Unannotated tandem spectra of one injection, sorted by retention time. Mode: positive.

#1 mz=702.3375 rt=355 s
- STRONG (>20%): 163.075, 365.135
- MEDIUM (5-20%): 105.032, 128.117, 301.117, 343.149, 344.159, 360.343, 361.204, 385.265, 436.099, 700.476
- WEAK (<5%): 133.061, 407.244

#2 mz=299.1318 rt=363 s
- STRONG (>20%): 105.033, 177.091, 257.247
- MEDIUM (5-20%): 123.042, 125.095, 125.134, 178.098, 184.041, 201.155, 239.238, 240.238, 243.063, 258.249, 275.259

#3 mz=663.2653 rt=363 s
- STRONG (>20%): 365.134, 366.138
- MEDIUM (5-20%): 105.031, 149.095, 149.129, 158.105, 239.215, 252.187, 253.107, 318.305, 339.251, 367.137, 451.280, 631.469

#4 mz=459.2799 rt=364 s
- STRONG (>20%): 107.049, 135.080, 163.075, 191.106, 192.112, 309.207, 323.164
- MEDIUM (5-20%): 105.035, 115.056, 145.066, 164.078, 221.153, 310.045, 338.044

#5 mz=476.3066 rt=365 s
- STRONG (>20%): 191.106, 192.109, 309.205
- MEDIUM (5-20%): 107.047, 135.080, 145.064, 173.096, 279.145, 310.208, 323.167, 459.275
- WEAK (<5%): 137.088, 236.117, 253.149

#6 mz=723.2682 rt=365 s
- STRONG (>20%): 381.109, 382.116
- MEDIUM (5-20%): 105.031, 129.096, 168.991, 245.068, 249.947, 347.152, 348.130, 373.205, 383.109, 535.066, 537.336, 555.235

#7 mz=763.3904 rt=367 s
- STRONG (>20%): 365.135, 421.232, 422.236
- MEDIUM (5-20%): 146.980, 366.137, 419.177, 423.242, 425.090
- WEAK (<5%): 221.057, 321.141, 322.858, 424.101, 437.080, 678.614

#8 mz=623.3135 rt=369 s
- STRONG (>20%): 189.163, 221.135, 243.936, 285.047, 287.947, 291.161, 325.274, 337.814, 365.138, 462.105, 485.332, 562.002, 589.298, 603.340

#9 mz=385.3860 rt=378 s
- STRONG (>20%): 324.326
- MEDIUM (5-20%): 107.087, 175.093, 214.012, 233.988, 271.883, 301.143, 325.217, 325.329, 338.951, 345.232, 369.034, 369.252, 369.300

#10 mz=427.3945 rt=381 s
- STRONG (>20%): 324.325, 325.328
- MEDIUM (5-20%): 427.389
- WEAK (<5%): 326.331

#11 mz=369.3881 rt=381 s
- STRONG (>20%): 369.383
- MEDIUM (5-20%): 324.327, 325.328
- WEAK (<5%): 157.102, 181.135, 297.180, 299.271, 311.300, 323.774, 328.211, 333.145, 345.206, 367.143, 367.299

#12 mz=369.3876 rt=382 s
- STRONG (>20%): 369.383
- MEDIUM (5-20%): 324.324
- WEAK (<5%): 111.092, 121.061, 157.085, 167.107, 196.164, 208.933, 227.128, 235.252, 262.263, 275.201, 325.324, 351.151

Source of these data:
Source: Homo sapiens
Mass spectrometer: maXis
Sample: material: skin swab
Data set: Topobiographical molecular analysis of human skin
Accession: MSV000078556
